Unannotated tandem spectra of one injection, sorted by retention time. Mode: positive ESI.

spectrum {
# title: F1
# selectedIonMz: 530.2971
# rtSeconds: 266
# mass	height
101.062	1339
116.050	1501
147.078	1271
155.083	2471
229.114	1639
229.154	10000
233.103	1501
234.130	1339
235.153	1362
245.138	1293
249.149	1316
255.108	1825
283.105	1755
352.872	1501
376.223	2009
406.157	1362
407.158	1802
530.296	3486
}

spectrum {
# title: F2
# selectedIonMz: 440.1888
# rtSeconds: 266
# mass	height
155.157	699
167.058	2020
171.148	595
185.038	604
185.071	2020
203.106	708
212.118	519
212.143	718
213.068	3181
227.083	604
262.140	973
280.143	10000
281.151	1370
289.140	519
292.179	756
308.139	8916
309.144	2615
440.186	1747
}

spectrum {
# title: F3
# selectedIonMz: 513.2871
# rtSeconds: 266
# mass	height
169.070	2067
187.080	1860
199.146	3203
201.978	1835
213.091	1447
229.157	4238
239.145	1525
242.131	1602
245.069	1421
245.111	10000
246.122	2610
255.115	2998
306.073	1421
324.202	1886
343.159	1705
343.197	1654
381.194	1757
455.261	2739
}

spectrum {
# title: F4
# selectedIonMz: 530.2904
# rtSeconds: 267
# mass	height
116.075	1570
120.082	1666
133.058	1208
155.082	3525
197.128	1281
225.115	1643
228.031	1208
229.157	10000
230.159	2222
268.164	1401
283.118	1691
284.094	1473
371.209	1256
376.221	2343
377.206	1401
380.187	1666
400.109	1256
406.215	1281
}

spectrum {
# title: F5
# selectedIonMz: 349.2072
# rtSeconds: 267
# mass	height
95.081	992
163.060	830
175.093	931
183.153	1335
211.132	1295
221.060	1032
229.063	1053
229.155	10000
230.170	810
231.119	3542
231.154	810
232.121	1053
259.115	7168
260.119	1821
319.160	1073
327.189	891
328.159	648
347.211	567
}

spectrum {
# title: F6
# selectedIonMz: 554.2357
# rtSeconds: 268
# mass	height
116.073	1331
167.063	1044
167.106	704
185.072	696
229.150	826
244.129	974
263.140	713
264.113	5825
265.117	583
292.110	10000
293.108	2235
295.153	696
324.134	835
326.213	1774
360.186	817
377.211	643
551.227	721
551.275	687
}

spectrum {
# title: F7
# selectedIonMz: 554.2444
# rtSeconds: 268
# mass	height
116.071	663
167.064	586
185.070	828
229.158	698
230.113	1609
231.148	456
234.100	414
244.137	473
245.114	461
263.135	574
264.115	3301
265.122	609
292.058	598
292.106	10000
293.109	1663
326.210	1681
338.224	497
360.191	645
}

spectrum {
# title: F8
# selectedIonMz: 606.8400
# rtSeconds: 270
# mass	height
169.126	795
199.103	845
200.112	693
227.104	3635
229.154	803
230.121	753
245.093	854
245.123	718
245.145	862
259.181	1656
342.178	1775
344.181	10000
345.185	972
345.203	786
427.290	795
455.272	1285
583.332	2983
604.304	1091
}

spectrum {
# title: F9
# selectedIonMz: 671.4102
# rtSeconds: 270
# mass	height
130.043	2751
187.074	2664
195.120	2883
229.157	3667
243.143	2925
245.112	4148
255.181	3101
279.158	3711
300.194	3625
332.127	3582
360.193	5503
411.224	2664
414.119	2620
441.261	3494
473.288	10000
474.275	3232
484.289	3013
502.246	2925
}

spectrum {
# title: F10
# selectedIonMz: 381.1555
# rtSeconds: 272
# mass	height
105.028	2000
143.105	1059
163.085	840
206.055	924
215.089	924
223.197	941
229.155	857
231.125	2067
233.214	1378
251.126	958
263.134	1042
268.166	1177
273.129	2505
295.127	1227
301.127	1714
344.187	1428
349.188	1025
381.154	10000
}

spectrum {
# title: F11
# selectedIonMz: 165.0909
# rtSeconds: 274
# mass	height
77.038	598
79.052	1226
120.079	947
123.040	548
148.083	757
165.093	10000
}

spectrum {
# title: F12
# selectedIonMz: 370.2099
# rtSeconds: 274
# mass	height
153.090	1218
160.042	1068
183.145	3911
188.048	1261
206.051	2264
211.142	1475
213.164	1453
229.155	10000
256.121	1475
273.140	9678
274.137	2544
283.038	1196
284.127	1261
300.989	1175
301.089	1837
301.129	4937
317.098	1196
328.059	1154
}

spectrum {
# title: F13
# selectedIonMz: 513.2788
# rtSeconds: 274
# mass	height
116.069	4932
165.089	2289
171.154	2751
172.148	2808
199.136	1962
222.118	2180
229.164	1663
229.222	1553
230.116	1826
244.123	2507
245.116	10000
266.126	2125
286.148	1471
296.185	1635
315.143	1663
338.135	1689
455.256	2125
510.392	1553
}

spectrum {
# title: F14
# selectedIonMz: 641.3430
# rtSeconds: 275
# mass	height
84.043	1285
170.080	1248
202.063	1153
227.099	2250
229.135	2893
231.151	1210
245.113	1644
255.121	1437
268.179	1229
283.115	1475
310.183	1796
344.186	10000
345.170	1399
348.186	1437
356.194	2174
436.151	1172
455.246	1644
583.313	2666
}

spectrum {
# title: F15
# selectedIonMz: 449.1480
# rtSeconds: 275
# mass	height
116.053	2194
167.053	2194
185.129	1487
194.072	2490
220.148	1970
229.156	4795
259.127	2045
260.990	2119
263.132	2156
305.129	1672
337.008	5166
342.141	3457
343.178	1450
352.133	1859
393.088	10000
412.088	1672
414.193	1525
449.142	3384
}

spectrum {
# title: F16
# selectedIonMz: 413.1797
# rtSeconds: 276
# mass	height
116.051	1396
140.107	3250
166.083	1498
167.059	3401
168.063	1142
185.037	1066
185.063	1726
195.057	2107
214.016	1193
239.064	1218
241.141	1726
248.149	1244
280.143	10000
308.127	2157
311.139	1142
313.221	1244
339.215	1091
365.292	1827
}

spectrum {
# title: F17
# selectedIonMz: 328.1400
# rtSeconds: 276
# mass	height
125.063	2622
171.112	2913
185.159	10000
213.143	3154
223.108	3496
229.109	3542
230.123	5049
232.110	2573
238.119	5581
243.081	2913
257.119	2864
269.207	2573
275.085	2864
278.116	2864
312.146	2622
319.093	2766
321.101	3787
328.144	5825
}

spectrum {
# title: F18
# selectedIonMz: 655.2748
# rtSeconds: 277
# mass	height
116.065	731
226.114	609
229.143	581
244.124	1050
245.121	1115
259.905	581
326.156	675
464.219	656
523.245	797
524.234	647
537.248	1059
537.274	881
539.348	600
584.191	675
596.272	1453
651.393	600
653.352	609
655.276	10000
}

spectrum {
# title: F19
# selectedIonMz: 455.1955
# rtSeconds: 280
# mass	height
167.056	1359
203.112	1631
205.132	1740
213.045	1658
229.089	2065
229.118	2527
229.156	1603
272.850	1305
280.145	10000
281.129	1711
284.220	1957
296.101	2283
307.156	2092
308.144	8369
310.134	1984
324.114	1305
342.226	1332
426.231	1250
}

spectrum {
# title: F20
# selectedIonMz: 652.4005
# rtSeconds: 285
# mass	height
157.131	2056
174.131	2087
183.150	2025
213.072	2524
216.098	2118
229.139	3457
230.115	2649
244.131	5298
245.090	2834
298.168	7319
326.153	4890
326.205	10000
327.207	4766
328.216	3894
330.197	2524
352.226	2461
440.240	2927
652.402	5605
}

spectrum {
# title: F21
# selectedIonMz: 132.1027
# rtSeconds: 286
# mass	height
86.092	1315
113.050	918
132.104	10000
}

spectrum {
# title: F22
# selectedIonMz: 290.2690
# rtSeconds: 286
# mass	height
116.070	1859
117.076	812
144.100	781
179.137	922
205.072	625
223.143	719
233.122	641
239.049	250
242.149	625
242.217	797
242.248	1813
243.254	828
249.139	765
263.819	266
273.183	875
290.270	10000
}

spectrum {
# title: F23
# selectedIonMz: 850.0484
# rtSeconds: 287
# mass	height
155.000	1305
211.146	1462
229.158	1368
233.133	1085
295.173	1273
307.074	1179
319.941	959
359.975	1116
451.963	1163
494.336	1257
563.989	1792
581.239	1273
642.146	1022
675.861	944
675.984	2059
695.990	1132
807.999	10000
809.009	2893
}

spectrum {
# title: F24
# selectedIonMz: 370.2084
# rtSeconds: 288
# mass	height
86.097	648
132.101	581
175.152	396
183.150	1644
188.050	1658
189.048	469
197.115	363
206.052	766
211.145	1024
229.153	10000
230.030	377
230.158	1545
231.122	502
273.135	5391
274.130	833
300.186	390
301.128	1876
302.114	495
}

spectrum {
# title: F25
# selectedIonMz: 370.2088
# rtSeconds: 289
# mass	height
86.097	265
132.103	1084
148.074	224
183.151	691
206.060	816
211.143	658
229.155	10000
230.155	816
231.127	482
242.145	239
273.133	3762
274.133	529
301.131	1356
302.124	401
303.133	265
307.073	228
308.050	250
342.235	261
}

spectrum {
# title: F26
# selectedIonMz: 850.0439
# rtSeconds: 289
# mass	height
84.045	486
225.078	558
230.116	639
231.910	510
246.915	842
247.898	421
344.171	518
392.057	445
452.950	510
543.962	712
563.965	922
583.979	429
655.972	696
675.983	1125
719.413	502
808.000	10000
809.009	2266
850.040	1942
}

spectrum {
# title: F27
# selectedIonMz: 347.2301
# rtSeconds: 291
# mass	height
86.098	1703
120.061	1733
147.076	1858
150.026	1207
155.080	1578
190.058	1115
200.167	10000
201.169	2786
229.150	2074
240.236	1362
243.155	1610
244.132	1858
246.137	2322
267.158	1115
277.198	1610
332.174	1238
345.237	1425
347.235	1951
}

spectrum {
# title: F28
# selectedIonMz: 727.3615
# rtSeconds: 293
# mass	height
183.150	1709
211.148	3970
261.078	5415
262.076	2563
264.082	842
279.093	1005
307.084	1470
326.207	7373
327.214	1923
374.160	10000
375.165	2035
402.159	4070
403.066	1042
523.730	992
612.293	2739
620.342	867
725.244	792
727.358	4373
}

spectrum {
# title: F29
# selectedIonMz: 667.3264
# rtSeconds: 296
# mass	height
213.064	261
264.114	4585
265.116	264
292.107	10000
293.111	2334
294.117	274
667.326	266
}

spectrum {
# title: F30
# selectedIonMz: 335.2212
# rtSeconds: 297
# mass	height
129.096	1843
138.907	1245
171.103	2166
172.142	2443
182.081	3318
193.021	1659
201.126	2074
202.098	2581
205.053	2810
229.116	1752
234.156	1613
235.051	2810
245.128	2396
292.106	1198
312.162	2443
331.128	2258
331.190	2212
335.218	10000
}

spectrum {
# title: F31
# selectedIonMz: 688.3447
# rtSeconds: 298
# mass	height
183.145	3760
185.157	912
211.145	2698
250.062	2573
268.070	4229
269.073	1295
326.107	928
326.207	9741
327.205	2161
335.104	788
335.151	10000
336.158	1951
363.141	5405
364.149	1077
460.187	1997
573.280	3088
574.296	1802
688.337	1279
}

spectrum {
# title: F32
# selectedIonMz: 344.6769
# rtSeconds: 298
# mass	height
86.094	885
110.074	885
116.046	1119
116.072	6245
117.075	1069
132.105	785
183.150	1653
211.120	885
215.018	785
229.152	1803
251.080	785
252.070	1035
267.081	1686
268.052	1486
268.082	1803
301.097	2153
335.152	10000
336.125	935
}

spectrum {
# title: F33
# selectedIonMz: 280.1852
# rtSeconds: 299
# mass	height
177.166	1379
212.025	1626
218.104	394
233.126	1084
243.006	1133
271.107	1158
275.133	1331
278.189	911
280.189	10000
}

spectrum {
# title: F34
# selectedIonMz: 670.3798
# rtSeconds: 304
# mass	height
197.127	1598
202.123	1630
215.122	1821
227.106	1853
281.168	1725
292.121	2812
295.122	2076
295.164	4346
314.192	2876
342.187	3035
392.099	2141
392.224	2076
473.277	10000
475.305	1981
511.292	1661
542.172	2556
582.958	1661
670.388	3291
}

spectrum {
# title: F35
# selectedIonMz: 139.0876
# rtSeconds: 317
# mass	height
121.077	1035
139.086	10000
}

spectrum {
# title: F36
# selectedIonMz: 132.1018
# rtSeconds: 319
# mass	height
86.097	1692
132.102	10000
}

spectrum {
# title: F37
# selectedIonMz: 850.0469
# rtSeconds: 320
# mass	height
230.119	1190
233.075	1431
247.913	1097
248.898	1599
250.921	1171
266.920	1115
284.225	1505
299.929	1599
328.963	1505
431.953	1115
439.996	1134
466.309	1190
480.981	1115
563.946	1208
675.965	2026
807.988	10000
808.994	2454
850.045	5669
}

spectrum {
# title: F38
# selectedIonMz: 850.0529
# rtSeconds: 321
# mass	height
173.980	673
235.122	696
243.933	775
250.901	1049
258.083	741
286.119	741
299.916	1516
359.952	1038
436.935	764
510.376	684
564.943	912
655.974	684
662.095	775
675.988	2155
807.923	878
808.004	10000
809.013	1962
850.055	3706
}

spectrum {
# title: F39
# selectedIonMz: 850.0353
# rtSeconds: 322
# mass	height
105.056	574
120.069	593
175.980	660
203.069	545
212.108	545
237.091	565
299.923	1062
319.934	660
326.203	622
431.950	555
451.959	1483
524.924	536
564.289	641
583.984	536
675.965	1014
808.000	10000
809.015	507
850.024	1139
}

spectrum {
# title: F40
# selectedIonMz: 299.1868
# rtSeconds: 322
# mass	height
112.086	1315
176.021	1383
251.157	952
257.256	998
273.030	1224
283.261	884
299.183	10000
}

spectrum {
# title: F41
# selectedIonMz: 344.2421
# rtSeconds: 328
# mass	height
130.051	6336
148.065	10000
149.076	845
156.093	2534
179.176	2957
195.053	3026
213.086	3660
219.109	3449
229.153	6407
243.072	2183
243.129	3941
251.153	3379
285.196	2745
307.074	3238
}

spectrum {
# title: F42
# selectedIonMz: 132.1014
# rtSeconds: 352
# mass	height
86.096	2729
132.104	10000
}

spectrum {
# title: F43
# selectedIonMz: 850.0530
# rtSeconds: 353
# mass	height
176.001	530
217.944	495
279.903	512
286.180	521
324.943	548
375.134	565
552.006	813
591.282	512
635.263	512
655.934	707
671.196	521
676.006	1193
727.948	645
807.847	557
807.913	601
807.998	10000
809.020	1149
850.062	2227
}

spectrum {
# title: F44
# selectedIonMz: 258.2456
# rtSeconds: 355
# mass	height
172.924	6519
230.228	10000
230.257	7081
}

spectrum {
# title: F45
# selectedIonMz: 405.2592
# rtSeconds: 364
# mass	height
80.946	4789
180.139	4646
185.055	10000
195.036	4646
284.158	4225
293.103	4646
359.247	9719
363.181	3801
383.269	5772
}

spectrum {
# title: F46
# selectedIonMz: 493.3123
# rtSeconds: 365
# mass	height
159.081	869
198.109	1033
219.092	1385
229.150	3474
243.114	775
245.253	423
255.134	728
281.060	657
282.128	1033
286.934	822
299.134	681
493.306	10000
}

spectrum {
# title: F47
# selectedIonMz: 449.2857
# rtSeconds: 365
# mass	height
130.094	1614
133.086	1666
173.140	397
191.072	979
228.136	926
238.947	1243
287.214	1058
303.065	1455
307.122	450
325.039	820
345.989	900
384.059	1031
410.168	1005
439.193	582
449.283	10000
}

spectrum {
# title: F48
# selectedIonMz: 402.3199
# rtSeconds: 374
# mass	height
95.086	7894
167.141	5112
239.093	5558
249.190	6224
268.159	6890
270.986	7448
279.152	5335
299.218	5446
313.282	8780
319.012	4446
325.196	5000
341.256	6447
341.284	4222
342.258	5446
343.212	6447
376.977	7894
384.298	10000
386.184	6224
}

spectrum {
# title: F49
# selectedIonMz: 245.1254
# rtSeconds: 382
# mass	height
128.071	5729
183.028	4909
184.169	1455
203.035	10000
227.206	5091
}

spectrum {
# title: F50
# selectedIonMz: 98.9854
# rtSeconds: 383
# mass	height
98.985	10000
99.010	1788
99.203	364
}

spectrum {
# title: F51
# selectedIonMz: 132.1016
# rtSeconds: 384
# mass	height
86.097	8481
89.060	1370
132.104	10000
}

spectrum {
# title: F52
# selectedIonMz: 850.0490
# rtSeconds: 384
# mass	height
236.959	721
252.140	1011
254.822	582
292.178	582
299.914	569
319.934	784
339.948	847
426.675	594
449.935	733
471.949	620
500.978	721
651.214	683
655.977	1239
675.973	2073
807.928	1049
808.004	10000
808.491	607
809.021	859
}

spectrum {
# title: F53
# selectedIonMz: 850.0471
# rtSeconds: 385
# mass	height
140.069	535
194.004	632
226.920	511
227.916	596
288.005	547
369.959	645
440.899	620
452.224	547
480.245	645
516.896	511
523.948	523
543.972	767
563.919	620
583.956	596
684.337	767
807.992	10000
809.016	1764
850.036	2031
}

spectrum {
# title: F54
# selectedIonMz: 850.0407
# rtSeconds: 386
# mass	height
136.048	769
236.968	695
238.110	831
245.929	906
247.933	657
296.992	894
319.016	757
319.947	869
320.917	732
339.926	906
348.909	943
431.944	819
655.976	894
675.941	782
807.910	1154
808.000	10000
809.031	1489
850.042	2854
}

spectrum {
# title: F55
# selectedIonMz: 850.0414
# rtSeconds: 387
# mass	height
96.920	507
129.105	580
132.991	635
245.924	580
245.940	792
309.987	773
355.081	626
372.758	608
381.014	507
431.954	755
541.962	534
543.983	718
675.986	1105
676.957	847
808.001	10000
808.915	608
809.041	820
850.049	4578
}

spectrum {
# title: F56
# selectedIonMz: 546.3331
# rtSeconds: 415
# mass	height
263.045	1936
264.049	674
307.785	505
319.071	561
319.107	2404
320.104	561
375.112	1198
375.171	7070
376.158	515
376.185	515
431.237	2375
432.232	1506
473.332	524
487.297	10000
488.304	3535
489.242	515
489.297	515
506.318	599
}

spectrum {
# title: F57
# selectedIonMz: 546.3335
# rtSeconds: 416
# mass	height
201.112	698
213.080	474
263.044	1793
264.046	862
319.076	698
319.110	2354
320.111	646
360.994	440
375.171	10000
376.170	2336
416.709	474
431.234	1844
432.243	1267
472.409	569
487.297	8877
488.186	526
488.300	2827
489.295	1095
}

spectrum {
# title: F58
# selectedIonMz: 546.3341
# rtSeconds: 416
# mass	height
171.154	617
183.152	561
263.048	2524
263.297	561
319.108	2651
320.076	617
320.121	673
375.099	898
375.171	6465
376.057	645
376.165	1010
431.097	547
431.231	1852
431.949	645
432.232	800
487.297	10000
488.309	3745
489.277	701
}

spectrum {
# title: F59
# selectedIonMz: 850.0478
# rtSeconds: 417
# mass	height
181.102	1050
185.944	1470
228.105	1126
229.923	954
248.912	935
339.954	1260
359.948	897
362.940	974
543.871	1412
543.956	1412
546.960	1260
675.922	935
675.982	1584
808.002	10000
808.972	1393
809.027	1851
841.786	1030
850.039	3701
}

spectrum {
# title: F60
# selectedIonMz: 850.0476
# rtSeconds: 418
# mass	height
226.909	731
231.919	731
260.914	1151
319.933	902
393.919	886
444.781	840
531.279	731
532.272	1260
644.072	824
675.926	809
676.014	778
791.073	1027
808.007	10000
808.934	700
809.008	1913
810.007	1866
828.870	933
850.039	3018
}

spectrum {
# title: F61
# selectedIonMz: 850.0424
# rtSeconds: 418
# mass	height
153.989	847
248.880	770
259.941	709
276.918	925
288.006	770
299.878	817
319.920	1110
359.918	970
453.966	770
543.973	1048
565.959	724
583.918	1063
675.986	925
720.399	740
808.001	10000
808.130	755
809.032	724
850.032	3606
}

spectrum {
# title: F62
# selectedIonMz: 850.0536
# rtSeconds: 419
# mass	height
167.940	1199
215.969	1079
231.078	1079
363.139	1295
401.234	1175
408.226	1726
441.995	1175
490.248	1223
543.942	1151
563.959	1895
584.985	1606
675.974	1870
695.998	1343
807.842	1247
807.991	10000
808.895	1318
809.004	2302
850.059	5610
}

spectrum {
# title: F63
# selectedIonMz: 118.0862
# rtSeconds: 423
# mass	height
117.755	304
117.954	1405
118.089	10000
}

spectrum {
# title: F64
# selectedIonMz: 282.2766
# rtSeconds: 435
# mass	height
97.101	10000
109.096	5140
149.129	4018
164.097	3831
165.152	3739
191.180	5794
219.208	2991
243.226	4673
247.241	8037
248.237	5327
263.197	3364
264.261	6261
265.253	7567
266.254	4485
}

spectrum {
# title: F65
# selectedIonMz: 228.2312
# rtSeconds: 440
# mass	height
199.187	977
228.230	10000
}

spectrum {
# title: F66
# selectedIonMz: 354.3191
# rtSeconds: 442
# mass	height
142.933	1294
313.290	4976
331.301	10000
331.803	1194
332.282	547
332.311	3682
336.281	1841
}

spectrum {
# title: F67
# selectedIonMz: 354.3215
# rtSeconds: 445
# mass	height
90.058	2142
99.027	1497
132.083	1803
142.867	850
175.004	2245
192.154	1428
216.899	1224
222.055	1190
313.285	1327
314.301	1122
318.037	2041
331.250	1428
331.306	4863
331.676	442
332.303	1021
333.309	2449
354.324	10000
}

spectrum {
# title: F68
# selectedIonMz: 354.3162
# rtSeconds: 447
# mass	height
96.996	1531
142.952	2476
218.076	2345
222.061	1792
275.271	1271
280.306	1172
295.175	1597
313.287	2117
317.113	977
330.816	1564
331.142	1172
331.296	10000
331.899	717
332.286	1335
333.292	1759
335.914	684
349.309	1205
354.315	4038
}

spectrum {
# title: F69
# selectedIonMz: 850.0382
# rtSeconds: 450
# mass	height
109.100	1365
216.948	1059
230.920	916
233.988	1472
238.956	1239
411.177	952
418.049	1185
418.141	1095
451.964	2388
628.176	934
655.991	1095
675.944	1472
675.998	1346
807.702	969
807.832	1437
808.003	10000
808.985	2244
809.021	1167
}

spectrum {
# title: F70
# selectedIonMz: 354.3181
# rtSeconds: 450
# mass	height
77.004	1033
113.082	2333
131.084	2467
175.148	1899
209.155	1700
295.195	1700
314.235	1166
331.298	10000
332.290	1267
334.812	767
349.315	2034
350.324	634
354.315	4033
}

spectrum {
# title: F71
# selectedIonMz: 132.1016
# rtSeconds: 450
# mass	height
86.097	1948
132.103	10000
}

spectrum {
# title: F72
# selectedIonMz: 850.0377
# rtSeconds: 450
# mass	height
175.975	697
188.134	732
198.982	767
230.931	801
236.962	941
244.138	697
246.922	1342
247.935	854
297.937	889
365.824	819
403.900	1046
524.143	871
543.982	1567
544.969	801
675.963	1324
807.909	1447
808.007	10000
850.050	6323
}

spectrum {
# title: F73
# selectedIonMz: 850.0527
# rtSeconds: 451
# mass	height
175.973	972
211.130	933
212.911	1219
231.082	1219
317.923	1067
339.933	972
376.119	895
431.962	1010
451.964	1143
635.982	914
675.985	1410
765.851	914
767.983	972
787.996	1105
808.000	10000
808.913	1124
809.001	4019
850.059	5161
}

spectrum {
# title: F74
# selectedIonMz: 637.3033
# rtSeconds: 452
# mass	height
163.021	1241
201.118	820
239.034	1331
254.993	1530
319.103	887
337.019	6055
355.039	776
393.032	798
393.064	754
428.257	798
469.107	1730
525.172	1575
526.167	953
581.163	2595
581.241	3171
582.176	1020
582.233	1175
637.305	10000
}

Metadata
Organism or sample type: Staphylococcus epidermidis
Mass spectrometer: maXis
Study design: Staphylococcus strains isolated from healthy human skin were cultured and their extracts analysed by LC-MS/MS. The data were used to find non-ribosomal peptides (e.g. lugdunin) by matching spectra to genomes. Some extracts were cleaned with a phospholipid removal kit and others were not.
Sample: extract: methanol; setting: healthy human skin isolate; medium: Tryptic Soy Broth; material: bacterial culture supernatant extract
Data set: Staphylococcus healthy skin isolates
